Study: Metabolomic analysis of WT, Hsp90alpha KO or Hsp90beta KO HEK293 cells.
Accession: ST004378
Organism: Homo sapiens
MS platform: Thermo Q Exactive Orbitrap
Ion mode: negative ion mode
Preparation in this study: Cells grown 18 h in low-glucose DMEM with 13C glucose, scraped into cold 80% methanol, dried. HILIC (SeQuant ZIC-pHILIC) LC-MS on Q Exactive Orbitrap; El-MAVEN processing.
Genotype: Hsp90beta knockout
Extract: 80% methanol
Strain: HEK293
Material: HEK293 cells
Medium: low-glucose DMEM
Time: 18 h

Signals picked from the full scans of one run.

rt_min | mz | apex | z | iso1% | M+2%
18.56 | 84.009 | 1.7e5 | - | - | -
18.56 | 112.986 | 1.1e5 | - | - | -
18.56 | 132.030 | 9.9e4 | - | - | -
18.56 | 107.025 | 7.7e4 | - | - | -
18.56 | 106.041 | 7.7e4 | - | - | -
18.56 | 156.030 | 4.6e4 | - | - | -
18.61 | 109.041 | 9.1e4 | - | - | -
18.61 | 126.031 | 5.4e4 | - | - | -
18.63 | 96.970 | 3.0e5 | - | - | -
18.63 | 86.025 | 9.7e4 | - | - | -
18.65 | 116.035 | 1.4e5 | - | - | -
18.65 | 126.965 | 8.1e4 | - | - | -
18.68 | 85.004 | 2.8e5 | - | - | -
18.70 | 114.020 | 2.5e5 | - | - | -
18.70 | 145.963 | 1.2e5 | - | - | -
18.70 | 88.004 | 1.2e5 | - | - | -
18.77 | 102.020 | 1.8e5 | - | - | -
18.77 | 74.025 | 1.2e5 | - | - | -
18.79 | 85.004 | 3.1e5 | - | - | -
18.88 | 85.004 | 4.2e5 | - | - | -
18.97 | 155.002 | 8.1e4 | - | - | -
19.00 | 138.020 | 4.0e5 | - | - | -
19.00 | 118.015 | 6.3e4 | - | - | -
19.02 | 85.004 | 4.7e5 | - | - | -
19.02 | 90.010 | 3.3e4 | - | - | -
19.18 | 90.020 | 1.1e5 | - | - | -
19.36 | 121.041 | 1.0e5 | - | - | -
19.41 | 112.015 | 8.8e4 | - | - | -
19.50 | 145.051 | 7.7e4 | - | - | -
19.50 | 233.155 | 4.0e4 | - | - | -
19.50 | 116.972 | 4.0e4 | - | - | -
19.50 | 194.021 | 3.6e4 | - | - | -
19.52 | 181.947 | 2.7e5 | - | - | -
19.52 | 146.966 | 2.0e5 | - | - | -
19.52 | 142.020 | 7.0e4 | - | - | -
19.52 | 137.024 | 5.7e4 | - | - | -
19.52 | 135.945 | 5.4e4 | - | - | -
19.52 | 92.975 | 4.8e4 | - | - | -
19.52 | 96.988 | 4.8e4 | - | - | -
19.52 | 263.035 | 4.1e4 | - | - | -
19.52 | 140.994 | 4.1e4 | - | - | -
19.52 | 139.999 | 3.3e4 | - | - | -
19.55 | 178.973 | 2.2e5 | - | - | -
19.55 | 216.928 | 2.0e5 | - | - | -
19.55 | 120.038 | 1.2e5 | - | - | -
19.55 | 132.946 | 7.5e4 | - | - | -
19.55 | 291.027 | 4.5e4 | - | - | -
19.55 | 128.072 | 3.6e4 | - | - | -
19.57 | 137.004 | 1.1e5 | - | - | -
19.57 | 94.991 | 1.1e5 | - | - | -
19.61 | 117.030 | 4.1e5 | - | - | -
19.61 | 103.004 | 2.5e5 | - | - | -
19.63 | 94.005 | 5.6e5 | - | - | -
19.63 | 97.004 | 5.5e5 | - | - | -
19.63 | 118.005 | 5.3e5 | - | - | -
19.63 | 109.004 | 4.8e5 | - | - | -
19.63 | 84.020 | 4.6e5 | - | - | -
19.63 | 82.017 | 4.2e5 | - | - | -
19.63 | 73.017 | 4.0e5 | - | - | -
19.63 | 89.996 | 3.8e5 | - | - | -
19.63 | 141.020 | 3.8e5 | - | - | -
19.63 | 90.020 | 3.6e5 | - | - | -
19.63 | 96.033 | 3.3e5 | - | - | -
19.63 | 121.028 | 3.2e5 | - | - | -
19.63 | 107.013 | 2.9e5 | - | - | -
19.63 | 106.017 | 2.8e5 | - | - | -
19.63 | 138.043 | 2.7e5 | - | - | -
19.63 | 77.015 | 2.7e5 | - | - | -
19.63 | 144.020 | 2.7e5 | - | - | -
19.63 | 128.011 | 2.6e5 | - | - | -
19.63 | 73.029 | 2.5e5 | - | - | -
19.63 | 151.015 | 2.3e5 | - | - | -
19.63 | 105.033 | 2.3e5 | - | - | -
19.63 | 104.035 | 2.1e5 | - | - | -
19.63 | 130.028 | 2.1e5 | - | - | -
19.63 | 79.018 | 2.1e5 | - | - | -
19.63 | 125.047 | 1.9e5 | - | - | -
19.63 | 219.052 | 1.8e5 | - | - | -
19.63 | 98.012 | 1.7e5 | - | - | -
19.63 | 230.986 | 1.1e5 | - | - | -
19.65 | 197.068 | 4.5e5 | - | - | -
19.65 | 128.047 | 4.2e5 | - | - | -
19.65 | 165.030 | 3.9e5 | - | - | -
19.65 | 126.067 | 3.9e5 | - | - | -
19.65 | 154.026 | 3.7e5 | - | - | -
19.65 | 119.049 | 3.6e5 | - | - | -
19.65 | 185.057 | 3.4e5 | - | - | -
19.65 | 114.031 | 3.4e5 | - | - | -
19.65 | 142.026 | 3.3e5 | - | - | -
19.65 | 170.047 | 3.1e5 | - | - | -
19.65 | 248.079 | 2.5e5 | - | - | -
19.65 | 244.985 | 2.4e5 | - | - | -
19.65 | 178.026 | 2.2e5 | - | - | -
19.65 | 200.068 | 2.2e5 | - | - | -
19.65 | 215.057 | 2.1e5 | - | - | -
19.65 | 172.073 | 2.0e5 | - | - | -
19.65 | 135.044 | 1.9e5 | - | - | -
19.65 | 174.031 | 1.7e5 | - | - | -
19.65 | 100.999 | 1.7e5 | - | - | -
19.67 | 176.058 | 5.4e5 | - | - | -
19.67 | 166.026 | 5.3e5 | - | - | -
19.67 | 203.094 | 5.3e5 | - | - | -
19.67 | 160.063 | 5.3e5 | - | - | -
19.67 | 235.084 | 5.1e5 | - | - | -
19.67 | 132.030 | 5.1e5 | - | - | -
19.67 | 139.015 | 5.1e5 | - | - | -
19.67 | 223.084 | 5.0e5 | - | - | -
19.67 | 115.015 | 5.0e5 | - | - | -
19.67 | 142.062 | 4.9e5 | - | - | -
19.67 | 200.058 | 4.9e5 | - | - | -
19.67 | 246.099 | 4.8e5 | - | - | -
19.67 | 184.063 | 4.7e5 | - | - | -
19.67 | 144.030 | 4.5e5 | - | - | -
19.67 | 85.041 | 4.5e5 | - | - | -
19.67 | 206.068 | 4.5e5 | - | - | -
19.67 | 195.089 | 4.4e5 | - | - | -
19.67 | 244.084 | 4.4e5 | - | - | -
19.67 | 171.041 | 4.1e5 | - | - | -
19.67 | 93.046 | 4.0e5 | - | - | -
19.67 | 211.084 | 3.8e5 | - | - | -
19.67 | 195.052 | 3.8e5 | - | - | -
19.67 | 207.052 | 3.6e5 | - | - | -
19.67 | 155.057 | 3.6e5 | - | - | -
19.67 | 123.031 | 3.4e5 | - | - | -
19.67 | 179.046 | 3.4e5 | - | - | -
19.67 | 153.042 | 3.1e5 | - | - | -
19.67 | 229.084 | 3.1e5 | - | - | -
19.67 | 192.089 | 3.1e5 | - | - | -
19.67 | 198.052 | 3.0e5 | - | - | -
19.67 | 226.073 | 3.0e5 | - | - | -
19.67 | 212.068 | 2.9e5 | - | - | -
19.67 | 129.019 | 2.8e5 | - | - | -
19.67 | 192.041 | 2.8e5 | - | - | -
19.67 | 225.089 | 2.8e5 | - | - | -
19.67 | 204.052 | 2.6e5 | - | - | -
19.67 | 183.041 | 2.6e5 | - | - | -
19.67 | 212.058 | 2.6e5 | - | - | -
19.67 | 208.084 | 2.6e5 | - | - | -
19.67 | 194.068 | 2.5e5 | - | - | -
19.67 | 226.083 | 2.5e5 | - | - | -
19.67 | 249.099 | 2.5e5 | - | - | -
19.67 | 114.056 | 2.5e5 | - | - | -
19.67 | 220.073 | 2.4e5 | - | - | -
19.67 | 225.099 | 2.3e5 | - | - | -
19.67 | 214.083 | 2.3e5 | - | - | -
19.67 | 201.089 | 2.3e5 | - | - | -
19.67 | 157.025 | 2.2e5 | - | - | -
19.67 | 224.068 | 2.2e5 | - | - | -
19.67 | 197.057 | 2.2e5 | - | - | -
19.67 | 182.047 | 2.1e5 | - | - | -
19.67 | 233.104 | 2.1e5 | - | - | -
19.67 | 172.028 | 2.0e5 | - | - | -
19.67 | 276.110 | 1.8e5 | - | - | -
19.67 | 227.079 | 1.7e5 | - | - | -
19.67 | 251.079 | 1.7e5 | - | - | -
19.67 | 216.053 | 1.7e5 | - | - | -
19.67 | 186.042 | 1.7e5 | - | - | -
19.67 | 181.037 | 1.6e5 | - | - | -
19.67 | 237.063 | 1.6e5 | - | - | -
19.67 | 274.095 | 1.6e5 | - | - | -
19.67 | 264.110 | 1.6e5 | - | - | -
19.67 | 129.046 | 1.6e5 | - | - | -
19.67 | 222.063 | 1.5e5 | - | - | -
19.67 | 181.081 | 1.5e5 | - | - | -
19.67 | 168.030 | 1.5e5 | - | - | -
19.67 | 238.083 | 1.4e5 | - | - | -
19.67 | 213.063 | 1.4e5 | - | - | -
19.67 | 147.043 | 1.3e5 | - | - | -
19.69 | 158.036 | 4.4e5 | - | - | -
19.69 | 189.042 | 4.0e5 | - | - | -
19.69 | 117.046 | 3.8e5 | - | - | -
19.69 | 183.068 | 3.6e5 | - | - | -
19.69 | 200.094 | 3.6e5 | - | - | -
19.69 | 204.078 | 3.6e5 | - | - | -
19.69 | 206.057 | 3.4e5 | - | - | -
19.69 | 158.057 | 3.4e5 | - | - | -
19.69 | 199.073 | 3.4e5 | - | - | -
19.69 | 179.094 | 3.2e5 | - | - | -
19.69 | 222.088 | 3.2e5 | - | - | -
19.69 | 218.105 | 3.1e5 | - | - | -
19.69 | 215.010 | 3.1e5 | - | - | -
19.69 | 156.030 | 3.0e5 | - | - | -
19.69 | 144.041 | 2.8e5 | - | - | -
19.69 | 196.063 | 2.8e5 | - | - | -
19.69 | 183.052 | 2.7e5 | - | - | -
19.69 | 173.057 | 2.7e5 | - | - | -
19.69 | 255.100 | 2.6e5 | - | - | -
19.69 | 233.068 | 2.5e5 | - | - | -
19.69 | 188.094 | 2.5e5 | - | - | -
19.69 | 221.104 | 2.5e5 | - | - | -
19.69 | 187.072 | 2.4e5 | - | - | -
19.69 | 259.095 | 2.3e5 | - | - | -
19.69 | 131.044 | 2.3e5 | - | - | -
19.69 | 105.009 | 2.3e5 | - | - | -
19.69 | 156.078 | 2.1e5 | - | - | -
19.69 | 182.093 | 2.0e5 | - | - | -
19.69 | 206.093 | 1.8e5 | - | - | -
19.69 | 192.053 | 1.8e5 | - | - | -
19.69 | 210.052 | 1.7e5 | - | - | -
19.69 | 71.014 | 1.7e5 | - | - | -
